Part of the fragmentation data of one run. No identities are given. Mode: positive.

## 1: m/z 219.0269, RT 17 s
84.0779	10
91.0702	17
98.0301	5
100.0365	14
116.0378	14
120.9660	8
124.0671	9
127.0380	13
130.0863	7
142.0883	12
145.0617	13
152.0768	35
154.0528	27
156.0751	13
177.0766	11
200.0479	16
200.0955	10
202.0715	80
203.0688	12
219.0257	100

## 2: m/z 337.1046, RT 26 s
99.0440	10
114.0386	6
146.0810	7
149.0088	7
169.0186	6
198.9935	4
214.9452	6
216.9454	7
228.9713	11
239.0270	9
244.9485	8
247.0151	8
254.1100	6
260.9979	6
263.0054	6
270.9795	7
279.0861	5
281.0162	6
281.0718	9
293.0198	4
297.0949	7
298.9587	5
301.1432	5
303.0382	6
318.1205	10
328.1609	7
331.8176	5
332.9661	4
335.0627	6
335.0835	6
335.1289	9
335.2310	8
337.1039	100

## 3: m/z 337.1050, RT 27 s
89.0585	11
103.8535	9
130.9995	7
145.9852	10
156.9780	11
168.9554	7
169.0176	9
175.1366	8
189.0078	8
193.0079	10
225.0781	13
234.9928	7
239.0178	11
241.0461	11
251.0183	5
262.9440	9
272.0188	6
314.8549	6
318.8792	7
326.0143	9
337.1057	100

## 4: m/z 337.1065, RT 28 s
97.0258	5
110.9945	6
136.0634	4
207.1207	6
210.0213	6
213.0311	3
225.0500	5
228.0285	6
237.0041	5
244.9570	13
245.0860	4
249.0298	4
261.0070	4
262.9447	5
263.0010	9
263.9606	5
283.1601	4
290.0116	4
292.1809	7
295.0316	5
311.0738	4
313.0580	6
315.9836	9
335.2362	3
337.1050	100

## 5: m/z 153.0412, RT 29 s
134.9921	5
153.0415	100

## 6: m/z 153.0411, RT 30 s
112.0473	11
128.0212	11
133.9972	8
136.0126	9
140.9868	5
153.0430	100

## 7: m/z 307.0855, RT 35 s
76.0387	25
77.0364	7
84.0436	36
113.0174	7
130.0513	100
130.9992	7
131.0439	8
133.0441	9
144.0065	6
145.0488	14
177.0123	9
177.0324	15
179.0465	26
181.9970	7
197.0551	6
198.9707	8
199.0705	6
206.9956	6
211.0207	7
213.0027	6
215.1011	7
218.9987	6
221.0388	8
231.0438	31
238.0852	6
243.0583	7
248.1726	7
257.0754	11
258.0825	9
262.0220	8
276.0126	8
283.9266	6
290.0637	7
291.0694	7
292.1108	8
307.0839	45

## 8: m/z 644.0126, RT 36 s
137.0363	6
137.0642	9
214.9873	6
216.0679	7
276.1573	13
302.9767	6
337.1135	6
344.0888	9
356.0972	9
365.9611	6
370.0085	10
396.0372	10
414.0093	10
441.8840	9
444.1637	6
448.1241	10
449.9188	10
460.9149	12
473.2685	9
485.0936	10
489.3905	15
505.0047	9
529.0230	9
552.9176	7
559.1009	6
597.1510	6
622.4507	11
644.0149	100

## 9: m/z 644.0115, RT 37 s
269.0473	13
291.0085	6
339.9186	7
378.1753	4
395.8149	8
424.1102	10
459.9528	7
475.5768	11
489.0751	4
505.0276	7
520.5618	5
572.8149	6
633.2576	3
641.8795	6
644.0085	100

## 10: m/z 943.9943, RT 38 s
183.0902	10
273.9971	11
285.0782	5
291.0739	6
329.0880	4
332.0679	7
340.0399	9
447.3920	8
447.9148	5
451.8612	5
530.0750	7
551.4059	6
611.5854	12
614.9860	4
627.8168	8
629.8533	5
644.4953	6
739.3965	9
763.8235	11
765.1543	6
785.9649	7
830.8675	6
870.9813	7
874.0919	6
924.3586	5
943.9965	100

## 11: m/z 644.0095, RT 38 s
116.0693	8
127.9884	4
177.0632	9
184.0707	10
236.0424	10
276.1497	6
280.9509	6
286.8664	8
338.1972	8
338.9176	8
359.0204	10
359.0589	9
386.0848	5
387.9958	7
393.0020	7
408.9701	10
412.4513	11
454.9324	8
463.4888	13
507.6849	9
520.9745	5
522.5819	6
544.8793	9
550.8110	6
598.1550	5
644.0089	100

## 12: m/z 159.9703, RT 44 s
97.9686	20
107.0303	10
112.0268	14
113.9570	12
114.0284	16
114.1216	8
123.0255	12
128.9506	8
131.9703	25
135.9441	19
141.9588	8
142.9366	10
147.0207	18
155.9744	11
159.9681	100

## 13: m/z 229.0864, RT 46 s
97.0181	14
111.9709	13
113.0595	10
132.0040	12
132.0314	14
133.0194	12
135.0018	11
139.9920	9
142.9949	15
147.0450	17
154.9829	9
157.1033	10
159.9849	15
162.9709	10
168.9956	10
169.0624	14
175.0419	19
184.0484	14
201.0702	5
202.1461	14
209.0597	39
219.0266	13
221.0342	8
229.0897	100

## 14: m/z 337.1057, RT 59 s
116.9585	5
121.0200	9
145.0528	10
155.0281	9
176.0195	14
221.0087	7
244.9474	6
261.0312	6
263.0085	7
278.0204	9
282.0848	12
290.0107	8
291.0301	11
294.9375	6
295.1909	12
306.8408	7
308.0222	10
318.0449	9
337.1024	100

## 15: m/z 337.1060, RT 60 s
130.9921	6
149.0102	18
167.0274	9
168.9168	8
169.0208	9
193.9819	9
223.0528	9
223.9322	6
244.9384	7
250.9176	8
250.9902	10
257.0001	13
263.0145	8
274.7087	12
308.0042	5
334.9692	13
337.1048	100

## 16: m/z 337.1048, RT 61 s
131.0049	9
202.0024	8
207.0446	5
215.0150	6
233.0388	6
233.0820	5
235.0077	10
239.0233	10
244.9546	9
263.0101	21
266.9554	9
277.2077	8
279.9958	8
337.1053	100

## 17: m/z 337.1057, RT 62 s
112.9945	9
137.0640	8
169.0643	10
183.0134	8
198.9920	12
222.0396	9
237.0329	6
244.9536	11
246.0649	14
250.0348	6
262.9958	9
264.9916	5
268.9726	8
313.2059	4
321.1522	5
329.1693	3
337.1078	100

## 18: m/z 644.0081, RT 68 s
167.0241	6
204.0872	5
225.0026	9
228.0021	10
266.1065	10
300.9238	6
326.8226	3
380.9129	4
414.0276	5
424.3826	8
441.4226	15
458.4930	10
497.4602	11
533.4525	6
533.8566	6
543.8441	5
548.7744	5
558.9706	5
592.6118	4
644.0078	100

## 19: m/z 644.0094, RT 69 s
209.0376	8
248.9232	9
267.9726	7
312.9074	9
319.9250	11
321.8871	8
353.0109	11
353.8863	5
384.9123	8
449.4096	11
464.0684	7
476.9444	6
483.0616	6
490.9712	8
517.9616	9
526.5104	10
552.7723	9
554.7299	13
644.0139	100

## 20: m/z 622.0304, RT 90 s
86.0996	1
98.0978	1
167.9387	1
181.9879	1
205.9894	2
210.1171	1
227.9931	1
245.9395	3
247.9092	2
248.9247	1
249.9125	1
250.9164	2
267.9304	4
285.9453	2
286.9341	1
287.9466	3
288.9377	1
311.9500	2
316.9474	2
331.9575	4
351.9561	2
371.9731	2
393.9734	3
413.9782	2
414.0001	3
439.9587	2
443.0059	1
455.9844	2
475.9938	3
477.9917	3
533.2465	1
540.0060	14
558.0192	3
572.5269	1
601.2862	1
622.0298	100

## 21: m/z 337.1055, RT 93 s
124.9878	6
131.0055	6
143.9918	6
151.0108	12
195.0059	7
198.0591	4
202.9533	5
204.9302	6
206.9362	7
239.0442	4
247.1327	5
263.0007	4
281.0217	7
335.1628	3
337.1064	100

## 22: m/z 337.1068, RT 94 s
81.0712	13
84.9563	4
85.0205	10
166.0857	10
168.0269	11
182.9525	6
188.9851	8
223.0593	10
224.9070	8
225.0166	7
226.8971	9
233.0134	9
243.0290	7
254.9873	12
259.0101	8
262.9507	6
267.0157	6
280.0367	10
280.9278	9
311.1850	4
321.1405	6
327.0159	8
337.1059	100

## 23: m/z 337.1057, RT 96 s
109.1010	11
112.0513	11
148.9938	9
149.0179	14
164.9856	9
171.9150	10
177.0109	7
187.9225	5
191.0260	9
192.9497	17
195.0230	9
204.9220	13
218.9767	13
234.9832	11
235.9598	6
263.0145	13
280.0254	14
288.6970	7
306.9701	8
309.0168	7
316.0195	8
335.0587	8
337.1022	100

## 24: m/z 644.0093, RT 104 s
216.8277	7
303.9288	7
342.1422	7
359.9854	12
386.1218	5
403.9204	6
411.8737	5
463.9247	11
489.2513	6
504.5668	11
522.0580	6
534.9977	4
549.0453	6
549.1277	6
554.5142	8
575.6492	8
580.0901	5
628.2080	5
631.7832	5
639.9908	5
644.0153	100

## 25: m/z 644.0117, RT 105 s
130.9975	5
136.0667	10
170.9533	12
283.1069	7
306.9257	8
335.2202	6
342.3517	11
360.4080	6
383.8901	8
396.8951	8
421.9409	7
477.8842	8
478.8837	10
480.0869	6
482.8355	7
492.8941	5
498.9875	6
509.8553	8
526.5257	8
536.4756	11
540.4513	12
547.2613	9
549.9895	8
552.9403	10
553.1774	12
583.4435	10
636.6632	7
642.1678	12
644.0088	100

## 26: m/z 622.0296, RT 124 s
227.9254	2
228.9665	1
244.9215	2
245.9414	4
246.9162	1
247.9378	3
249.9969	1
252.9284	1
253.9873	1
254.9257	1
266.9315	2
287.9496	2
289.9423	2
290.9244	2
309.9481	2
312.0052	1
312.9478	1
331.9449	2
352.9462	3
373.9588	2
393.9727	2
411.9804	2
413.9802	2
435.0742	2
443.9416	1
455.9846	2
457.9358	2
475.9924	3
477.9915	4
526.5057	5
540.0043	12
541.0324	2
558.0131	3
583.0404	1
620.3746	1
622.0283	100

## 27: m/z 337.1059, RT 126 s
174.8312	4
182.9501	6
196.9891	7
197.0119	8
224.9885	4
226.8688	6
233.0532	7
244.9527	9
246.0108	7
247.0793	7
261.0085	7
262.9996	6
270.0298	6
277.2217	13
279.9977	6
295.3222	16
335.1380	11
335.2842	10
337.1058	100

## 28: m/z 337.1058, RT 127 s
187.0733	10
226.9101	8
244.9511	9
245.0863	9
250.0492	9
260.9875	4
263.0500	8
265.0254	10
308.9788	10
325.8018	6
329.7590	8
335.1232	7
337.1022	100

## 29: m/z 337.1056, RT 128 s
85.0980	5
188.9310	9
193.0513	5
196.9264	5
216.8858	7
232.9898	6
244.9928	6
245.9524	4
249.9939	6
262.9641	7
266.0603	7
275.9588	4
287.0093	5
289.9850	7
291.0831	6
292.9062	9
295.0611	4
297.0828	7
310.9442	5
317.2022	5
335.1336	9
337.1040	100

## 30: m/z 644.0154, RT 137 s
145.0110	7
213.0843	8
235.0201	7
259.0976	6
319.9606	14
323.9426	5
335.0247	7
366.9900	6
451.5032	8
494.8884	7
502.3507	14
504.2495	11
506.4353	7
510.2214	6
511.9167	8
536.9243	10
538.9474	9
642.3943	5
644.0066	100

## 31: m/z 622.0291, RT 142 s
189.9632	2
227.9308	2
243.9409	2
245.9365	3
246.9181	2
247.9350	3
250.9325	2
267.1932	2
292.9202	2
330.0319	2
331.9565	2
333.9514	2
349.9566	2
351.9630	3
352.9432	2
354.9383	2
393.9758	6
415.9892	2
433.9836	2
436.0036	2
455.1385	2
455.9872	3
457.9862	2
477.9886	4
494.0220	3
495.9316	2
526.5010	2
528.1451	2
535.5374	2
539.0186	2
540.0084	10
540.9731	2
543.2338	2
558.0170	6
602.8383	2
622.0289	100

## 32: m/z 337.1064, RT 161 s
108.9861	10
120.0706	6
130.0500	7
164.0481	5
206.1024	4
210.9730	6
223.0431	4
244.9497	6
244.9904	3
248.9642	7
258.1230	8
263.0046	11
271.1063	4
303.1115	5
315.0701	5
316.8627	5
326.0733	6
327.1764	6
335.1234	3
335.2163	5
337.1093	100

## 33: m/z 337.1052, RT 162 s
98.9712	6
149.0107	4
151.0094	9
169.0210	5
202.0476	7
203.0450	6
212.1206	6
215.9743	7
223.0444	5
227.9838	11
234.0647	5
263.0093	16
268.9282	4
272.0049	6
275.1651	6
287.0456	7
290.0590	8
291.0181	7
306.7665	6
324.9937	4
326.0808	6
334.0546	3
334.9722	4
337.1024	100

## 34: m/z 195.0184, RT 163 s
116.9670	21
122.0608	31
135.0463	100
144.8939	40
148.9738	24
149.9897	28
162.0019	23
167.0870	19
177.0279	35
181.9506	11
191.0141	42

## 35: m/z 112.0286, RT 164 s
97.0109	4
99.0148	11
109.0175	7
112.0287	100

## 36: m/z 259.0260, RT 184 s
81.0688	6
95.0848	8
99.0399	10
101.0579	11
128.0641	10
129.9906	11
131.0018	20
142.0161	15
149.0124	21
157.0632	11
166.9812	11
167.0209	8
168.8054	5
173.0078	10
175.0334	9
184.9913	42
200.0961	14
202.9989	8
204.9959	8
205.0501	7
215.7603	5
218.0017	12
219.0179	10
219.9320	7
223.0466	100
224.0441	8
232.0762	10
241.0664	5
257.0932	8
257.2448	7
259.0243	35

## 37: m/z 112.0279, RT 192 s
84.0154	8
93.0208	36
99.0199	29
102.0252	17
106.0261	8
112.0287	100

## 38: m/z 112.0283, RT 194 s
93.0181	13
97.0172	11
98.0060	7
99.0200	8
100.0154	6
103.0226	18
106.0149	9
106.0309	10
112.0284	100

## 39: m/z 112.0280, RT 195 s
93.0201	37
98.0081	9
99.0189	23
102.0271	8
106.0257	11
108.8918	5
112.0285	100

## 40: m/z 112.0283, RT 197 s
84.0150	10
91.0291	10
94.0212	9
97.0284	10
99.0172	22
100.9454	8
112.0269	100

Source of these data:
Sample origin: Mus musculus
Instrument: maXis
Study: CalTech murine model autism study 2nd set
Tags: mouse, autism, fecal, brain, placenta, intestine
